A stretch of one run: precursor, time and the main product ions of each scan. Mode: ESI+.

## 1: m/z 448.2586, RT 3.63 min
128.0685:9 161.1343:3 273.2155:3 322.1670:5 323.1751:11 428.3157:9 430.2399:3 430.3322:100 431.3355:28 432.3345:6 446.2775:2 446.3320:4 448.2562:16

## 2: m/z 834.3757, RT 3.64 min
120.0804:3 180.1019:100 181.1054:11 303.1696:3 305.1852:25 306.1871:6 403.0917:4 528.1782:9 530.1945:17 531.1957:7 832.3557:10 834.3731:22

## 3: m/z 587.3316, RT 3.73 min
133.0865:20 149.0592:27 197.1296:25 210.1128:19 253.1432:27 337.0980:30 343.1656:31 525.3237:23 569.3477:19 584.3494:21 584.6613:23 585.2645:33 585.2992:23 587.3313:100

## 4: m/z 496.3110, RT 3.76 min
161.1317:16 189.1094:10 380.3316:24 398.3430:28 399.3510:10 416.3494:16 462.2646:17 464.2895:12 480.2268:12 480.2792:10 494.2434:12 494.2906:10 494.3165:9 496.3123:100

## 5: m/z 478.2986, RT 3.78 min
87.0426:5 163.0733:16 208.0631:5 251.1557:5 295.1344:6 319.2336:4 380.3314:100 381.3360:29 382.3456:9 398.3480:19 399.3466:11 462.2662:5 475.2975:7 478.3004:73

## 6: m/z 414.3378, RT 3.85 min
99.0444:7 124.0784:5 126.0228:5 145.0993:6 149.0586:12 150.0658:5 161.1318:11 185.0830:7 209.1145:6 290.1019:23 342.1626:5 395.2397:6 412.1679:7 414.3380:100

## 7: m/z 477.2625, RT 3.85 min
163.0750:100 164.0797:7 236.1071:6 239.1224:16 240.1306:8 261.1071:16 284.2007:9 327.2070:19 328.1933:9 345.2145:39 346.2155:11 458.3578:8 475.2599:9 477.2627:35

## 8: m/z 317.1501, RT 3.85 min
105.0339:9 118.0226:3 149.0361:4 149.0594:100 150.0626:19 155.1070:3 226.1035:3 229.1352:9 257.1292:12 271.1455:3 289.1574:5 299.1391:6 315.1842:2 317.1497:7

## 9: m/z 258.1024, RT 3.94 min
105.0335:16 117.0920:5 160.9905:5 163.0750:23 164.0790:24 179.0031:19 197.0117:27 197.0826:25 206.0892:16 209.0691:6 215.0223:36 216.0246:7 240.1311:5 258.1020:100

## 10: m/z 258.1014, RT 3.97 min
105.0332:24 106.0363:5 117.0884:10 160.9905:10 163.0751:20 164.0786:15 179.0011:14 197.0126:25 197.0828:28 206.0886:16 215.0240:39 216.0276:5 240.1288:6 258.1016:100

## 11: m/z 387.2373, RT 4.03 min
97.1000:46 125.0940:43 126.1032:46 171.1018:53 189.1136:100 197.0136:39 359.0804:72 367.2503:43 369.2112:63 369.2422:48 385.1603:43 385.2084:58 385.2492:41 385.3423:39

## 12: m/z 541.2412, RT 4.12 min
85.0291:4 303.1671:5 305.1442:5 307.1526:6 415.2601:8 416.2662:4 481.2218:18 482.2273:6 498.4884:5 521.2637:6 525.2510:5 538.3157:8 539.2430:5 541.2433:100

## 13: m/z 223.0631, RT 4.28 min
77.0360:16 84.9518:17 107.0836:16 122.0300:21 135.0476:20 149.0330:16 176.9879:21 178.0896:20 202.0485:23 202.1080:29 207.0215:32 208.0358:19 209.0147:21 223.0631:100

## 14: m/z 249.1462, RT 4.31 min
117.0396:8 132.9923:8 151.0703:13 159.0322:7 160.0916:11 171.0343:7 178.9978:7 193.1234:8 209.0302:7 225.9778:9 231.1405:12 232.0706:8 244.9185:12 249.1456:100

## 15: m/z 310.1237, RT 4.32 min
100.0214:40 101.0214:4 116.0163:37 117.0212:5 118.0318:44 166.9566:100 167.9615:7 184.9676:11 197.9970:9 223.0183:16 254.0617:18 279.0824:6 293.2128:6 310.1238:35

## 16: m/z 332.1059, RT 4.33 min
105.0326:5 107.0855:6 140.0124:22 149.0596:100 149.1949:3 150.0645:8 162.1417:2 177.0309:14 195.0390:2 238.1172:2 276.0484:3 285.1243:3 313.2440:2 332.1057:66

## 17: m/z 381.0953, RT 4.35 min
95.0757:6 105.0331:6 147.1174:9 210.1249:6 233.0790:21 247.1492:10 269.1755:6 309.0673:8 332.1646:7 346.2746:7 364.3094:7 379.1937:7 379.2970:9 381.0963:100

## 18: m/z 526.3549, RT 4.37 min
145.1066:13 215.1771:13 254.2077:10 255.2145:9 261.1102:29 351.3064:22 401.2806:9 455.3038:16 490.3340:19 508.3444:65 509.3422:22 523.2196:30 524.2176:16 526.3623:100

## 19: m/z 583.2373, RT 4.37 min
201.1245:6 202.1369:3 261.1467:6 403.1778:8 404.1872:4 429.2271:4 463.1913:10 523.2114:16 524.2097:4 580.3102:4 580.3672:4 581.3179:5 581.3665:8 583.2391:100

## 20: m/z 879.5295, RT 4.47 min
335.2334:14 353.2473:19 354.2511:8 357.2778:59 358.2795:29 371.2583:100 372.2607:44 373.2680:12 375.2964:9 389.2751:10 425.2963:16 781.5640:19 782.5814:10 799.5651:21

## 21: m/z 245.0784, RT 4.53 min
107.0907:9 125.0970:11 145.1109:9 158.0797:9 170.0773:8 197.0055:11 205.0901:9 215.0522:9 215.1111:17 224.1261:18 225.1294:13 233.1291:23 242.1352:68 245.0792:100

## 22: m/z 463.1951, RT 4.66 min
95.0857:3 145.0994:4 239.1811:3 243.0794:10 273.1705:4 283.1624:4 347.1100:5 348.1178:7 425.2542:3 460.3087:4 461.2207:3 461.2534:3 461.2900:6 463.1920:100

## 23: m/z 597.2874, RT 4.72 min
180.1021:18 227.1272:5 303.1692:4 305.1841:6 315.2298:3 335.2181:3 344.1845:3 349.1945:3 409.1860:8 423.1958:4 594.3355:7 595.3150:7 595.3515:9 597.2884:100

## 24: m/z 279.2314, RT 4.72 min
81.0692:17 109.0984:25 110.1032:18 113.0961:20 121.1018:21 123.1155:17 149.0580:18 149.1287:17 220.1505:15 251.2373:15 261.2204:29 268.1414:17 277.1790:27 279.2327:100

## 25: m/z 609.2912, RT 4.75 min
129.0689:4 149.0652:4 165.0931:4 227.1285:5 261.1077:4 281.1380:5 337.1030:4 365.1355:16 423.2071:5 435.2007:5 606.3450:5 607.2682:6 607.3525:7 609.2867:100

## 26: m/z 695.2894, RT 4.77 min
184.0732:9 227.1268:6 253.1606:21 355.2573:6 365.1356:9 366.1455:10 381.2078:6 403.2641:9 575.2616:11 576.2499:7 635.2676:23 636.2800:12 693.3930:7 695.2889:100

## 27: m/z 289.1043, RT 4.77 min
127.0738:74 131.0882:80 137.0655:71 137.1325:80 165.1132:74 171.1482:71 213.1187:89 223.1181:83 235.1990:77 237.0645:80 243.0798:97 265.1084:100 276.1427:91 281.1522:74

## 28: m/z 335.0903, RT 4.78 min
75.0288:10 97.0531:10 115.0798:11 126.0952:14 126.1141:14 149.0601:16 149.1294:11 150.0617:60 226.1210:12 279.2314:26 316.1594:11 333.1714:22 333.2029:41 335.0911:100

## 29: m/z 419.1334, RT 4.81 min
180.0994:14 185.1352:15 261.1100:14 328.0642:29 346.0652:27 361.0964:15 383.2007:13 389.0880:71 390.0945:15 399.2348:14 416.3098:12 417.2234:28 417.3359:16 419.1351:100

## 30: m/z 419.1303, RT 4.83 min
95.0840:14 125.0944:14 133.1056:14 221.1214:12 255.2074:12 386.1018:13 389.0851:31 399.2772:12 403.2927:22 404.1115:21 417.2209:29 417.2531:23 417.3031:17 419.1344:100

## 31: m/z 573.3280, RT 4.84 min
125.0929:9 189.1153:13 227.1295:22 261.1102:51 262.1160:9 337.1051:100 337.2351:8 338.1088:28 365.1343:20 369.2287:21 387.2365:9 413.2155:16 555.3160:29 556.3078:9

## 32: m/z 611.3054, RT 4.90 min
189.1110:1 197.0813:2 211.0984:5 227.1245:2 228.0973:2 319.1949:1 423.1969:10 424.1960:3 437.2137:7 438.2184:2 608.3634:1 609.2979:1 609.3324:2 611.3058:100

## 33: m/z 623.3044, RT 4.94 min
209.0791:7 211.0928:5 227.1302:3 293.2157:2 337.1057:2 379.1222:2 435.2024:7 437.2144:6 438.2175:3 621.2580:2 621.2943:4 621.3297:4 621.4180:23 623.3048:100

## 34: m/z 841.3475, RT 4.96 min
167.0860:4 279.1743:7 316.2871:3 339.1938:8 399.2179:4 541.2453:5 542.2446:4 601.2598:3 661.2766:4 721.3202:6 781.3287:22 782.3259:7 783.3273:3 841.3490:100

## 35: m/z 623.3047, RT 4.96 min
89.0596:4 125.0890:5 187.1100:4 209.0801:7 233.0759:5 337.1064:11 363.1917:5 365.2302:5 391.1939:5 435.1936:6 465.1631:5 620.3181:11 621.4110:29 623.3024:100

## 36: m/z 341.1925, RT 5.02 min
95.0881:13 105.0334:35 105.0714:9 109.0679:10 141.0921:10 159.1156:9 162.1144:9 163.0764:78 163.9858:9 234.0437:10 271.0787:17 339.1100:24 339.2321:20 341.1896:100

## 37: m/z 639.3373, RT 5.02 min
126.0215:19 144.0020:13 151.0737:14 197.0931:13 227.1349:24 337.2271:13 350.1990:16 623.3383:19 636.3618:15 636.4305:28 637.2646:13 637.3253:39 637.3885:28 639.3308:100

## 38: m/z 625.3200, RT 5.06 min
125.0965:1 171.1005:1 189.1124:1 211.0953:4 227.1312:1 337.2330:1 398.2295:1 415.2332:2 417.2318:1 437.2148:11 438.2184:3 622.0417:1 623.3389:1 625.3216:100

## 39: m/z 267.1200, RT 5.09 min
79.0583:10 93.0722:8 95.0878:7 97.1015:7 111.0844:11 183.9990:10 221.2009:10 230.1940:10 230.8808:9 238.1061:10 251.1994:9 265.2185:8 265.2552:8 267.1193:100

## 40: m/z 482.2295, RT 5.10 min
95.0848:6 163.0780:6 183.1006:9 211.1231:6 299.1376:11 336.1632:6 407.1793:5 408.1970:6 450.1789:6 467.2085:27 468.2135:10 480.2217:6 480.3532:10 482.2300:100

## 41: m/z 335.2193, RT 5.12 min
89.0230:3 145.0867:5 149.0606:6 150.0641:3 151.0734:3 169.0474:2 194.1579:2 201.1516:3 217.1351:2 245.0796:2 247.0492:2 316.2647:3 333.2062:5 335.2206:100

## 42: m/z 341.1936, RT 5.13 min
93.0732:4 105.0191:6 105.0328:10 107.0875:6 111.0870:5 163.0756:64 164.0822:6 211.1466:4 239.0974:4 269.1537:6 270.1528:4 339.1128:10 339.2467:4 341.1959:100

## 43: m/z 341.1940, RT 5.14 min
94.9032:4 105.0338:7 109.0989:4 109.9321:4 133.1040:4 145.1040:3 163.0746:54 199.0822:3 205.0387:3 269.1465:3 299.1469:4 317.8792:4 339.1104:8 341.1943:100

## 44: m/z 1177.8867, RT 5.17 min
181.1202:2 247.1681:2 275.2028:2 321.2582:2 339.2694:3 357.2780:100 358.2820:26 359.2871:2 375.2892:9 376.2956:3 749.5709:2 785.5931:41 786.5963:17 787.5981:6

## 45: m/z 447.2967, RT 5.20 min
81.0713:8 117.8764:6 134.0931:7 163.0728:13 306.2804:100 307.2875:26 308.2890:7 365.0373:6 374.2778:8 413.3045:10 430.2989:8 445.2535:8 445.2896:8 445.3351:6

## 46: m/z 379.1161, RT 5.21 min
109.0931:4 124.1307:3 139.1476:3 163.0765:7 179.0757:5 191.0709:4 209.0881:5 209.1170:5 294.1174:4 305.2658:3 323.2041:4 377.2154:3 377.3517:4 379.1164:100

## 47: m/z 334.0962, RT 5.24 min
105.0330:9 149.0593:100 150.0627:15 215.0230:2 334.0974:12

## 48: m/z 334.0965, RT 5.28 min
105.0334:10 149.0595:100 150.0629:14 197.0129:3 215.0227:2 334.0964:19

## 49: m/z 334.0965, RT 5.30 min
105.0331:13 149.0596:100 150.0630:15 179.0014:2 197.0116:4 215.0228:4 334.0971:27

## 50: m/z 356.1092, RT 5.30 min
105.0333:14 149.0594:100 197.0116:3 215.0241:5 311.0819:6 339.2335:2 356.1103:24

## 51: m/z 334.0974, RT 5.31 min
105.0336:8 149.0594:100 150.0628:13 197.0113:2 215.0232:3 334.0971:30

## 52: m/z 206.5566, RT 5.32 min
105.0335:100 117.0112:7 132.0458:6 148.0916:8 165.1127:9 166.0995:8 168.9925:9 178.9996:14 191.1066:8 191.1266:6 195.0484:23 197.0105:23 198.0147:10 204.0495:8

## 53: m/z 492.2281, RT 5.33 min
105.0340:9 149.0595:24 150.0614:2 179.0023:3 197.0133:5 215.0222:7 267.0551:2 334.0967:100 335.0978:11 371.0802:4 389.0909:5 475.1068:10 476.1094:3

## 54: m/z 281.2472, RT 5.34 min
83.0850:29 95.0851:36 109.0994:54 111.1160:66 123.1173:43 133.1018:65 137.0990:37 151.1156:34 175.1316:32 189.1706:31 245.2272:38 263.2456:36 264.2393:35 281.2498:100

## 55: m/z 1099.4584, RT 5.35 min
131.0863:3 306.2801:5 516.2422:5 619.2886:3 739.3291:4 799.3603:5 859.3716:5 860.3793:3 919.3759:3 979.4192:10 1039.4330:13 1040.4441:6 1095.5092:3 1099.4561:100

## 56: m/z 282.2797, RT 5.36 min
95.0442:5 95.0851:8 105.0192:7 109.1003:6 111.1158:5 129.0911:5 133.0626:11 153.1332:6 175.1485:7 211.2057:6 215.0235:5 252.2672:8 264.2298:6 282.2801:100

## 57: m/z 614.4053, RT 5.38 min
149.0595:6 227.1251:7 264.2695:7 282.2794:100 283.2821:35 300.2879:86 301.2909:9 337.1018:10 369.2213:5 453.2463:5 595.3432:5 595.3709:6 611.3113:8 612.3948:5

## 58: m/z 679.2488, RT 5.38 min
227.1317:2 263.2314:2 337.1047:60 338.1071:11 355.2881:3 364.1203:4 365.1362:100 365.1963:3 365.2244:2 366.1061:2 366.1396:25 676.3693:2 677.3741:3 677.4475:10

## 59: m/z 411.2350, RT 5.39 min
81.0684:7 84.0813:34 85.0829:5 130.0866:7 147.0427:5 149.0600:39 211.1197:5 282.0964:5 346.3116:5 347.3142:5 379.2310:5 393.2617:7 409.3445:31 411.2357:100

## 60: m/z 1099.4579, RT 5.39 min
143.0870:3 417.2398:3 477.2570:3 478.2628:4 799.3621:3 800.3615:4 859.3615:4 919.3951:4 920.4023:3 979.4134:6 980.4189:4 1039.4379:10 1040.4392:4 1099.4584:100

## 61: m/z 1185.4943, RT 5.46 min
443.2651:4 503.2822:4 765.3517:4 885.3937:4 945.4083:5 946.4140:3 1005.4408:6 1006.4402:5 1065.4501:13 1066.4479:7 1125.4736:16 1126.4821:10 1127.4764:5 1185.4917:100

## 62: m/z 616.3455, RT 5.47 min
125.0977:8 163.1096:8 171.1057:8 227.1272:10 243.0307:8 268.0566:11 286.0696:100 287.0674:9 302.3070:12 337.1031:14 413.2563:11 583.3404:9 598.3264:10 616.3485:70

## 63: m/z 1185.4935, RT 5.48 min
765.3555:3 825.3654:3 885.3903:4 945.4131:4 946.4018:3 1005.4290:8 1006.4263:3 1065.4618:10 1066.4797:5 1067.4569:3 1125.4727:11 1126.4768:8 1127.4944:3 1185.4945:100

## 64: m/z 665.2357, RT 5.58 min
335.1263:2 337.1049:72 338.1086:13 339.1149:3 351.1206:100 352.1234:19 353.1276:3

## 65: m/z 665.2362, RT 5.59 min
335.1314:3 337.1050:82 338.1082:13 339.1077:2 351.1205:100 352.1243:20 353.1252:2 663.4224:4

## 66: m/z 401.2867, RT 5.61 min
95.0922:1 116.0740:1 119.0860:1 149.0571:4 163.0749:2 205.0869:1 232.0622:1 259.1594:1 290.0953:1 325.1019:1 393.1879:1 399.2419:1 399.3032:4 401.2886:100

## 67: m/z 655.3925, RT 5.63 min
133.0870:5 163.0604:27 166.0901:4 239.2367:36 240.2435:5 313.2747:46 314.2788:9 331.2841:100 332.2870:23 337.1041:73 338.1079:57 339.1077:11 351.1216:4 653.1395:4

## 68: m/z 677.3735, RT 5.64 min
163.0741:8 166.0782:4 210.1127:4 305.1716:4 332.2866:4 335.1374:4 337.1024:36 338.1107:6 351.1223:5 365.1366:63 366.1412:19 515.3221:12 675.3741:5 677.3746:100

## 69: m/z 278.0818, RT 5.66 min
99.0815:11 105.0316:19 106.0363:31 125.0874:14 147.1172:9 149.0256:10 149.0580:13 160.9927:24 163.0290:11 179.0017:22 197.0111:12 215.0220:11 260.2068:10 278.0797:100

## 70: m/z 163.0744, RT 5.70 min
105.0332:46 106.0460:3 106.9270:2 117.0552:3 163.0756:100

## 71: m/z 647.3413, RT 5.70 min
171.0071:3 173.0238:4 207.0034:8 243.0213:3 281.0435:4 317.0641:30 318.0685:2 331.1518:14 335.2247:3 337.1045:100 338.1050:5 365.1381:6 629.3442:3 645.4070:2

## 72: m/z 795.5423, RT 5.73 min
129.0710:2 184.0757:2 227.1299:2 285.1032:2 290.1987:2 310.1723:2 349.1630:2 361.1382:2 453.2967:2 534.3054:2 654.3918:2 792.5768:2 793.4385:4 795.5455:100

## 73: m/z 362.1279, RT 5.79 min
105.0332:26 163.0751:100 164.0784:12 215.0236:3 362.1279:19

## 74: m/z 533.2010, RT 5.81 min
105.0328:15 163.0749:19 179.0000:2 197.0110:3 215.0243:3 362.1280:100 363.1313:11 364.1247:2 399.1154:3 503.1367:20 504.1416:6 521.1489:3

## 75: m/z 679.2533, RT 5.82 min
337.1040:100 338.1077:18 339.1118:2 365.1354:50 366.1378:13 676.3983:3 676.9001:3

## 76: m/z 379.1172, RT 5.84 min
105.0332:23 106.0331:3 163.0450:4 163.0748:100 164.0814:11 235.1140:3 361.1948:2 377.3004:3 379.1153:82

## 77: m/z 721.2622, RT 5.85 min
163.0752:24 164.0775:3 365.1359:100 366.1400:27 367.1418:3 379.1165:56 380.1159:13

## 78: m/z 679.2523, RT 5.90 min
335.2186:3 337.1045:49 338.1073:13 365.1362:100 366.1396:22 367.1413:3 676.9027:2

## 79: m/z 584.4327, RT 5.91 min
242.2845:100 243.2881:17 362.1296:14 581.3701:4

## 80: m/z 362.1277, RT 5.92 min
105.0331:25 106.0365:2 163.0751:100 164.0784:14 197.0122:2 215.0214:3 362.1279:13

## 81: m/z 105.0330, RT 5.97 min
77.0385:11 78.0410:1 95.0485:13 105.0335:100

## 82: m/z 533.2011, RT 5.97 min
105.0328:10 149.0594:5 163.0753:24 164.0782:3 179.0016:3 197.0123:4 215.0224:4 301.1098:5 362.1284:100 363.1308:11 399.1103:8 503.1374:14 504.1419:4 521.1484:5

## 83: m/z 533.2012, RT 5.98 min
105.0335:6 149.0598:3 163.0750:19 179.0018:3 197.0123:3 215.0235:4 301.1075:3 362.1280:100 363.1312:13 364.1248:2 399.1125:7 503.1369:11 504.1410:4 521.1473:2

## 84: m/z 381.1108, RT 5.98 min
81.0689:10 85.0292:10 133.1042:14 145.0991:15 157.0840:11 173.1044:11 181.9634:10 198.7901:15 311.2446:13 313.0217:11 364.3055:11 374.0471:11 379.2444:11 381.1072:100

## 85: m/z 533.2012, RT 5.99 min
105.0333:8 163.0752:15 179.0004:3 197.0122:4 215.0228:4 301.1098:5 362.1282:100 363.1307:13 364.1257:2 381.0988:2 399.1109:9 503.1388:15 504.1407:5 521.1501:5

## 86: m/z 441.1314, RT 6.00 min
100.0747:3 101.0699:27 105.0332:12 106.0372:2 163.0751:100 164.0777:10 343.1510:6

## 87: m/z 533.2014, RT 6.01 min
105.0330:10 160.9901:2 163.0749:17 179.0021:3 197.0125:4 215.0227:5 301.1086:5 362.1279:100 363.1307:12 381.1033:2 399.1116:10 503.1378:15 504.1442:5 521.1469:7

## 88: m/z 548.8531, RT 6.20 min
85.1027:21 89.0593:59 121.0659:29 133.0860:81 149.0587:31 163.0747:23 165.0897:32 177.1118:52 247.2056:28 291.2317:30 477.2744:29 540.3433:67 540.8398:50 548.8516:100

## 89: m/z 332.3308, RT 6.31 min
83.0831:1 89.0604:1 91.0541:12 92.0671:1 105.0348:3 149.0596:19 150.0590:2 151.0930:2 153.0879:1 189.1169:1 240.2696:26 241.2753:3 315.1188:1 332.3321:100

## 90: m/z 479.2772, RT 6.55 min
136.9998:42 191.0106:21 193.0631:14 200.9939:10 219.0049:92 237.0163:9 275.0667:12 293.0780:17 349.1410:53 350.1425:11 405.2030:41 423.2137:35 465.3795:38 479.2771:100

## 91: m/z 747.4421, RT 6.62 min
179.0687:3 259.0341:3 315.0969:4 333.1077:2 389.1708:7 445.2329:100 446.2363:24 447.2388:4

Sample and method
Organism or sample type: Homo sapiens
Instrument: maXis
Preparation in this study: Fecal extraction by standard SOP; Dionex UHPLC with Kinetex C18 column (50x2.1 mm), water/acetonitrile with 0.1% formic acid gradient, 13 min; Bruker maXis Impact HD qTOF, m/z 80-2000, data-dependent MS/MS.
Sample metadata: material: feces
Project: Danone fermentation study
